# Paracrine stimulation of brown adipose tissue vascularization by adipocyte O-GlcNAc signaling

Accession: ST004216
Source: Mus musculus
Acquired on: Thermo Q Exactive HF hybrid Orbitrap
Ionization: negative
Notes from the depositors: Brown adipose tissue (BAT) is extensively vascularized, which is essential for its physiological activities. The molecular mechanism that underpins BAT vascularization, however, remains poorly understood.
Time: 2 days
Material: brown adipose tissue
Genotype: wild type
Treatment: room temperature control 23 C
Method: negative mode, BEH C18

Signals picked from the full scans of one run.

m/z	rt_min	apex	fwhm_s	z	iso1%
580.3254	9.67	4.7e4	2	-	-
482.2940	9.67	4.6e4	4	-	-
660.2535	9.67	4.1e4	2	-	-
343.9948	9.67	2.0e4	3	-	-
196.0372	9.67	1.9e4	8	-	-
131.3225	9.68	1.7e5	2	-	-
131.0731	9.68	1.5e5	4	-	-
525.0888	9.68	8.3e4	3	-	-
327.2328	9.68	7.6e4	4	1	20
529.2798	9.68	6.0e4	4	-	-
342.2650	9.68	3.7e4	4	-	-
526.1008	9.68	2.8e4	2	-	-
472.3059	9.68	2.4e4	4	-	-
214.0486	9.68	2.2e4	7	-	-
278.1840	9.68	1.6e4	13	-	-
450.3225	9.69	2.2e5	3	1	35
1043.6136	9.69	1.5e5	2	1	59
586.3155	9.69	8.0e4	3	-	-
196.0380	9.69	6.3e4	4	-	-
302.9835	9.69	5.7e4	7	-	-
438.3223	9.69	4.6e4	5	-	-
115.3187	9.69	3.6e4	4	-	-
208.1455	9.69	1.5e4	17	-	-
141.3357	9.70	1.9e5	2	-	-
141.0866	9.70	1.8e5	3	-	-
1019.6130	9.70	1.6e5	3	1	79
125.0730	9.70	1.1e5	3	-	-
565.2355	9.70	1.0e5	2	-	-
368.2805	9.70	1.0e5	4	-	-
125.3224	9.70	9.9e4	2	-	-
562.3156	9.70	9.2e4	4	-	-
303.2326	9.70	8.3e4	4	-	-
555.3204	9.70	7.7e4	2	-	-
1001.5669	9.70	7.3e4	2	1	52
501.0329	9.70	7.2e4	3	-	-
554.3018	9.70	6.9e4	4	-	-
208.2471	9.70	6.7e4	4	-	-
224.0692	9.70	6.3e4	3	-	-
116.0354	9.70	3.5e4	8	-	-
300.8630	9.71	1.8e5	2	-	-
410.2732	9.71	1.5e5	3	-	-
538.2934	9.71	1.2e5	3	-	-
257.2273	9.71	1.2e5	3	-	-
301.5694	9.71	9.6e4	2	-	-
75.5565	9.71	8.9e4	3	-	-
302.9867	9.71	7.3e4	5	-	-
313.2172	9.71	4.4e4	3	-	-
556.3010	9.71	2.1e4	5	-	-
369.2047	9.72	1.6e5	3	-	-
995.6140	9.72	1.5e5	2	1	50
339.2539	9.72	1.2e5	11	1	20
75.3063	9.72	1.2e5	2	-	-
119.0728	9.72	1.2e5	2	-	-
568.2661	9.72	1.1e5	4	-	-
977.5672	9.72	8.1e4	2	-	-
283.2275	9.72	3.0e4	4	-	-
145.0871	9.72	2.2e4	17	-	-
632.3194	9.73	2.8e5	5	1	32
953.5679	9.73	1.0e5	2	-	-
425.2579	9.73	9.6e4	2	-	-
119.3223	9.73	8.9e4	2	-	-
476.9791	9.73	7.5e4	2	-	-
400.2851	9.73	4.9e4	2	-	-
417.2103	9.73	4.8e4	6	-	-
273.2068	9.73	4.5e4	2	-	-
314.2158	9.73	4.2e4	2	-	-
700.3076	9.73	3.6e4	4	-	-
148.0438	9.73	2.6e4	5	-	-
99.0086	9.73	1.6e4	6	-	-
323.2227	9.74	2.2e5	3	1	19
276.9034	9.74	1.2e5	3	-	-
277.5288	9.74	1.1e5	3	-	-
347.2590	9.74	1.0e5	2	-	-
555.4425	9.74	9.9e4	2	-	-
514.2931	9.74	9.8e4	3	-	-
612.2542	9.74	9.7e4	3	-	-
610.2625	9.74	9.5e4	2	-	-
409.2360	9.74	6.7e4	2	-	-
678.3047	9.74	5.8e4	2	-	-
229.1443	9.74	3.9e4	17	-	-
278.4971	9.74	3.3e4	3	-	-
449.2673	9.74	3.3e4	3	-	-
101.9337	9.74	3.3e4	6	-	-
275.9457	9.74	3.3e4	3	-	-
508.5078	9.74	2.6e4	2	-	-
530.3246	9.74	2.6e4	3	-	-
150.0020	9.74	2.2e4	7	-	-
151.0402	9.74	1.7e4	8	-	-
255.1963	9.74	1.5e4	9	-	-
127.3241	9.75	1.2e5	3	-	-
577.2761	9.75	1.1e5	2	-	-
413.1920	9.75	9.6e4	3	-	-
285.2429	9.75	8.5e4	3	-	-
366.3012	9.75	5.5e4	2	-	-
469.2839	9.75	4.6e4	2	-	-
327.2904	9.75	4.4e4	5	-	-
532.3026	9.75	3.6e4	2	-	-
417.2789	9.75	3.3e4	2	-	-
742.5361	9.75	2.7e4	8	-	-
127.5749	9.75	2.4e4	2	-	-
313.1937	9.75	1.9e4	2	-	-
398.3275	9.75	1.9e4	4	-	-
609.4935	9.75	1.7e4	2	-	-
167.0236	9.75	1.2e4	2	-	-
647.3211	9.76	2.4e5	2	1	32
289.2170	9.76	1.8e5	3	1	17
490.2933	9.76	1.5e5	3	1	24
299.2589	9.76	1.5e5	3	1	17
434.2676	9.76	1.2e5	4	1	32
351.2540	9.76	1.1e5	2	-	-
378.3013	9.76	9.4e4	3	-	-
586.2612	9.76	4.1e4	4	-	-
658.3352	9.76	3.6e4	3	-	-
225.0615	9.76	2.5e4	57	-	-
896.5663	9.76	2.2e4	8	-	-
577.4241	9.76	2.1e4	3	-	-
550.3141	9.76	1.8e4	3	-	-
805.5719	9.76	1.3e4	6	-	-
264.1685	9.76	1.3e4	4	-	-
552.3295	9.77	1.8e5	3	1	27
338.2699	9.77	1.0e5	3	-	-
382.2960	9.77	6.3e4	3	-	-
535.3030	9.77	6.0e4	3	-	-
362.1949	9.77	2.2e4	3	-	-
572.2997	9.78	1.8e5	3	1	29
676.3080	9.78	7.2e4	3	1	28
506.2883	9.78	6.1e4	3	-	-
135.0848	9.78	4.6e4	2	-	-
530.3009	9.78	4.0e4	3	-	-
562.2611	9.78	3.3e4	3	-	-
664.3475	9.78	3.1e4	3	-	-
423.2515	9.78	2.8e4	3	-	-
117.0558	9.78	1.4e4	4	-	-
614.3479	9.80	2.9e5	3	1	33
464.2780	9.80	2.1e5	3	1	22
681.2985	9.80	9.4e4	4	1	43
498.3219	9.80	6.1e4	3	1	31
559.3044	9.80	3.0e4	3	-	-
157.0119	9.80	2.5e4	3	-	-
698.2887	9.80	2.3e4	3	-	-
507.3525	9.80	2.2e4	3	-	-
480.2728	9.81	6.2e4	4	-	-
146.9660	9.81	2.1e4	4	-	-
113.0714	9.81	1.8e4	3	-	-
416.2805	9.82	2.7e5	3	1	33
614.3324	9.82	2.1e5	3	1	27
115.9207	9.82	9.5e4	7	-	-
594.2810	9.82	5.9e4	4	1	33
102.9568	9.82	5.7e4	5	-	-
129.9758	9.82	4.4e4	8	-	-
406.2516	9.82	4.1e4	2	-	-
655.4221	9.82	3.9e4	3	-	-
391.2253	9.82	3.3e4	3	-	-
520.3036	9.82	2.8e4	3	-	-
503.3157	9.82	2.4e4	6	-	-
588.2534	9.82	1.9e4	4	-	-
116.9209	9.82	1.5e4	4	-	-
187.1339	9.82	1.4e4	7	-	-
180.9731	9.83	8.8e4	4	-	-
316.9478	9.83	5.4e4	4	-	-
870.5516	9.83	4.5e4	8	1	53
467.3566	9.83	3.9e4	3	-	-
467.2771	9.83	2.9e4	4	-	-
137.0357	9.83	2.8e4	15	-	-
382.2421	9.83	2.6e4	2	-	-
158.9786	9.83	2.6e4	8	-	-
365.1403	9.83	2.3e4	2	-	-
808.5138	9.83	2.1e4	6	-	-
379.2854	9.83	2.0e4	2	-	-
938.5363	9.83	1.9e4	4	-	-
147.0300	9.83	1.8e4	9	-	-
405.2679	9.83	1.8e4	8	-	-
183.0096	9.83	1.6e4	3	-	-
128.9597	9.83	1.4e4	5	-	-
361.1634	9.83	1.2e4	4	-	-
100.9336	9.84	3.0e5	4	-	-
265.1475	9.84	2.7e5	3	1	12
740.5254	9.84	2.6e5	20	1	47
487.2824	9.84	2.4e5	3	1	25
585.3044	9.84	2.4e5	3	1	33
353.2155	9.84	2.2e5	6	1	22
204.9731	9.84	2.0e5	4	-	-
507.4413	9.84	2.0e5	3	1	38
389.1919	9.84	1.5e5	3	1	26
381.2467	9.84	1.4e5	4	1	33
252.9444	9.84	1.3e5	3	-	-
392.2806	9.84	1.3e5	2	1	28
771.5211	9.84	1.2e5	4	1	44
248.9604	9.84	1.2e5	4	-	-
358.2517	9.84	1.1e5	2	-	-
353.1425	9.84	9.9e4	3	-	-
426.3222	9.84	9.4e4	3	-	-
174.9562	9.84	7.8e4	9	-	-
738.5093	9.84	7.3e4	7	1	36
623.3216	9.84	6.4e4	3	-	-
367.2437	9.84	5.7e4	4	-	-
252.1068	9.84	5.7e4	2	-	-
435.2517	9.84	5.5e4	2	-	-
206.9702	9.84	5.4e4	4	-	-
898.5816	9.84	5.3e4	4	1	56
